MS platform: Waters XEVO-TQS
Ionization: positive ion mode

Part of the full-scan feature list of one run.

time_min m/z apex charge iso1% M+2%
1.34 158.912 2.5e6 - - -
1.34 179.404 1.9e6 - - -
1.38 223.973 7.1e6 - - -
1.38 224.165 7.1e6 - - -
1.38 224.037 6.8e6 - - -
1.38 223.909 6.7e6 - - -
1.38 224.293 6.6e6 - - -
1.38 223.653 4.2e6 - - -
1.38 112.868 3.8e6 - - -
1.38 85.139 3.7e6 - - -
1.38 84.818 3.5e6 - - -
1.38 134.322 2.8e6 - - -
1.38 84.882 2.7e6 - - -
1.38 86.227 2.4e6 - - -
1.41 224.357 5.2e6 - - -
1.41 85.267 3.7e6 - - -
1.41 113.317 3.6e6 - - -
1.41 112.356 3.0e6 - - -
1.41 134.386 3.0e6 - - -
1.41 170.247 2.9e6 - - -
1.41 134.066 2.9e6 - - -
1.41 158.720 2.7e6 - - -
1.41 118.440 2.2e6 - - -
1.41 142.711 1.9e6 - - -
1.44 238.893 6.5e6 - - -
1.44 238.765 6.4e6 - - -
1.44 223.845 5.8e6 - - -
1.44 134.130 4.2e6 - - -
1.44 112.804 4.0e6 - - -
1.44 113.829 4.0e6 - - -
1.44 85.010 3.7e6 - - -
1.44 124.908 3.4e6 - - -
1.44 129.775 3.3e6 - - -
1.44 133.873 2.9e6 - - -
1.44 143.095 2.9e6 - - -
1.44 141.814 2.3e6 - - -
1.44 225.061 2.3e6 - - -
1.44 162.947 2.1e6 - - -
1.48 239.085 7.6e6 - - -
1.48 239.277 6.8e6 - - -
1.48 238.829 5.0e6 - - -
1.48 87.188 4.9e6 - - -
1.48 128.430 4.2e6 - - -
1.48 134.258 4.1e6 - - -
1.48 114.405 3.8e6 - - -
1.48 87.380 3.6e6 - - -
1.48 238.637 3.1e6 - - -
1.48 87.572 2.7e6 - - -
1.48 85.331 2.6e6 - - -
1.48 238.573 2.3e6 - - -
1.48 183.182 2.2e6 - - -
1.51 239.341 9.0e6 - - -
1.51 239.149 8.8e6 - - -
1.51 239.213 7.3e6 - - -
1.51 238.701 6.4e6 - - -
1.51 238.957 6.1e6 - - -
1.51 239.021 5.7e6 - - -
1.51 239.405 5.1e6 - - -
1.51 113.637 5.0e6 - - -
1.51 114.149 4.8e6 - - -
1.51 114.213 4.6e6 - - -
1.51 113.701 4.2e6 - - -
1.51 149.691 3.3e6 - - -
1.51 113.445 1.8e6 - - -
1.55 112.036 5.9e6 - - -
1.55 111.972 5.7e6 - - -
1.55 114.085 5.7e6 - - -
1.55 112.997 5.4e6 - - -
1.55 114.341 5.1e6 - - -
1.55 111.844 4.8e6 - - -
1.55 112.932 4.8e6 - - -
1.55 113.189 4.3e6 - - -
1.55 111.716 4.3e6 - - -
1.55 112.292 3.5e6 - - -
1.55 112.612 2.9e6 - - -
1.55 292.615 2.8e6 - - -
1.55 85.971 2.7e6 - - -
1.55 101.213 2.4e6 - - -
1.55 142.199 2.4e6 - - -
1.58 227.303 5.7e7 - - -
1.58 227.239 5.2e7 - - -
1.58 226.918 5.2e7 - - -
1.58 227.110 5.0e7 - - -
1.58 227.175 4.9e7 - - -
1.58 226.982 4.8e7 - - -
1.58 227.046 4.7e7 - - -
1.58 227.367 4.5e7 - - -
1.58 227.431 4.3e7 - - -
1.58 226.790 3.9e7 - - -
1.58 226.854 3.8e7 - - -
1.58 227.495 3.6e7 - - -
1.58 226.726 3.2e7 - - -
1.58 227.559 2.4e7 - - -
1.58 226.662 2.3e7 - - -
1.58 227.623 1.4e7 - - -
1.58 228.327 1.1e7 - - -
1.58 227.687 9.3e6 - - -
1.58 228.007 9.2e6 - - -
1.58 228.263 8.8e6 - - -
1.58 228.071 8.1e6 - - -
